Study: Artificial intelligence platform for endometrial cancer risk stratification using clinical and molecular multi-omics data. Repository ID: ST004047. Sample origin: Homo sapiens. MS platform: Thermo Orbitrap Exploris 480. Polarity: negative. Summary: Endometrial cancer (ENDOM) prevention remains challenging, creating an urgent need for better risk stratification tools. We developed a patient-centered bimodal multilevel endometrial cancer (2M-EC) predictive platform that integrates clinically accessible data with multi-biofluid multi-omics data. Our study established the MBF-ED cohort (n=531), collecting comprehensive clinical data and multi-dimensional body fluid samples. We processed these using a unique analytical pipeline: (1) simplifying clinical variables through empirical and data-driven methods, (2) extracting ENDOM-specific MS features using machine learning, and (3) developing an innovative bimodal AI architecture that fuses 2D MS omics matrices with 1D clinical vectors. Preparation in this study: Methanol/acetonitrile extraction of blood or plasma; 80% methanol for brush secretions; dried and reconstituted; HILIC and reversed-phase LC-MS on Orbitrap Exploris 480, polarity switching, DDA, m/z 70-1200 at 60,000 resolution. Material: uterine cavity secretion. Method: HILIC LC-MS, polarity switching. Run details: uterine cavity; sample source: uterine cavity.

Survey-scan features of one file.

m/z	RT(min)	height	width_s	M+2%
838.979	6.92	4.4e5	9	-
246.981	6.93	4.3e6	21	-
1020.950	6.93	1.5e6	13	-
845.465	6.93	1.4e6	13	-
460.058	6.93	9.9e5	8	-
800.471	6.93	9.4e5	3	-
624.064	6.93	8.5e5	6	-
950.927	6.93	7.8e5	12	-
499.040	6.93	6.7e5	20	-
101.061	6.93	5.5e5	8	-
920.980	6.93	5.3e5	7	-
602.988	6.93	5.2e5	5	-
963.975	6.93	5.0e5	5	-
444.985	6.93	4.6e5	7	-
141.001	6.93	4.4e5	11	-
141.039	6.93	4.1e5	10	-
762.960	6.94	2.7e6	16	-
296.052	6.94	2.4e6	8	-
897.946	6.94	1.7e6	12	-
141.031	6.94	6.4e5	11	-
770.978	6.94	6.3e5	3	-
511.025	6.94	3.9e5	5	-
542.061	6.95	9.9e5	7	-
991.930	6.95	9.6e5	7	-
763.462	6.95	6.9e5	12	-
909.927	6.95	6.5e5	5	-
1021.452	6.95	6.2e5	5	-
487.003	6.95	4.2e5	5	-
99.006	6.97	4.7e6	44	-
938.948	6.97	1.4e6	6	-
979.948	6.97	1.4e6	13	-
335.035	6.97	1.1e6	9	-
313.053	6.97	9.4e5	8	-
173.093	6.97	8.8e5	8	-
987.938	6.97	8.0e5	7	-
898.446	6.97	6.2e5	10	-
255.096	6.97	5.1e5	5	-
186.038	6.97	4.8e5	7	-
517.177	6.97	4.2e5	3	-
598.955	6.97	4.2e5	5	-
